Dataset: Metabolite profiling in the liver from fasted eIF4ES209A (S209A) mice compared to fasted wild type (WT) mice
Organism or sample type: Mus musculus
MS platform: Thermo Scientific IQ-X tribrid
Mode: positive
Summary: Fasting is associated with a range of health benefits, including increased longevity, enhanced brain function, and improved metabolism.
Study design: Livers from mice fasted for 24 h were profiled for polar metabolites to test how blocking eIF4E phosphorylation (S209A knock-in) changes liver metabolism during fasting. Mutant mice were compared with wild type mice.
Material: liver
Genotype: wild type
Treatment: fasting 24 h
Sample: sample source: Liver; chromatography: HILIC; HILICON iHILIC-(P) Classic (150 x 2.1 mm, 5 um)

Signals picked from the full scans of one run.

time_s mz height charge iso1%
165 316.212 2.6e5 - -
165 252.109 1.3e5 - -
165 207.088 1.3e5 - -
165 185.092 7.9e4 - -
165 213.124 7.5e4 - -
165 302.151 5.9e4 - -
165 440.374 4.7e4 - -
165 126.091 3.7e4 - -
167 222.043 5.0e4 - -
168 250.078 3.8e5 - -
168 193.109 2.4e5 - -
168 274.140 2.3e5 1 12
168 438.359 8.5e4 1 28
168 663.206 6.1e4 - -
168 137.065 5.8e4 - -
168 523.227 5.3e4 - -
168 260.180 4.9e4 - -
168 140.034 4.8e4 - -
168 140.071 4.5e4 - -
168 256.130 4.4e4 - -
168 128.082 4.2e4 - -
168 97.029 3.7e4 - -
170 251.091 5.8e5 - -
170 226.144 4.7e5 1 11
170 170.081 4.1e5 1 8
170 311.161 1.3e5 - -
170 140.082 9.8e4 - -
170 220.133 7.3e4 - -
170 269.161 7.2e4 - -
170 232.083 6.2e4 - -
170 312.016 4.1e4 - -
170 319.139 4.0e4 - -
170 276.090 3.8e4 - -
170 210.043 3.7e4 - -
171 232.118 5.4e5 1 11
171 116.071 3.4e5 1 7
171 250.082 3.3e5 - -
171 443.172 8.1e4 - -
171 88.039 6.5e4 - -
171 254.100 5.2e4 - -
171 203.103 5.2e4 - -
171 275.161 4.0e4 - -
171 198.087 3.9e4 - -
173 158.081 1.6e5 - -
173 200.103 1.5e5 1 9
173 297.145 8.0e4 - -
173 121.051 7.8e4 - -
173 212.086 7.6e4 - -
174 151.062 1.2e5 - -
174 74.060 1.1e5 - -
174 173.092 1.0e5 - -
174 212.084 8.4e4 - -
174 223.108 5.8e4 - -
174 412.343 4.9e4 - -
176 613.283 4.6e5 1 29
176 258.170 9.7e4 - -
176 245.059 5.3e4 - -
176 258.072 5.3e4 - -
176 261.164 4.7e4 - -
178 306.112 2.6e5 1 12
178 217.082 1.7e5 - -
178 286.140 1.6e5 - -
178 182.048 1.0e5 - -
178 327.123 9.1e4 - -
178 272.161 7.7e4 - -
178 176.092 6.8e4 - -
178 425.193 6.7e4 - -
178 498.289 6.7e4 - -
178 410.327 6.6e4 - -
178 365.193 6.5e4 - -
178 126.055 6.1e4 - -
178 229.119 5.9e4 - -
178 243.113 4.9e4 - -
178 135.025 4.8e4 - -
178 197.059 4.8e4 - -
178 298.129 4.7e4 - -
178 408.312 4.2e4 - -
178 415.131 4.0e4 - -
178 156.102 3.8e4 - -
178 765.382 3.6e4 - -
179 132.066 5.1e5 1 5
179 457.219 5.4e4 - -
181 98.071 3.5e5 - -
181 266.124 3.3e5 1 9
181 133.061 1.9e5 - -
181 215.103 1.9e5 1 9
181 166.098 1.6e5 - -
181 304.151 1.1e5 - -
181 103.087 6.6e4 - -
181 328.094 4.2e4 - -
182 207.124 4.7e5 - -
182 245.114 2.3e5 - -
182 368.353 1.8e5 1 29
182 304.212 1.7e5 - -
182 113.071 1.1e5 - -
182 134.030 1.0e5 - -
182 255.098 9.3e4 - -
182 210.135 7.5e4 - -
182 227.103 6.5e4 - -
182 384.312 6.0e4 - -
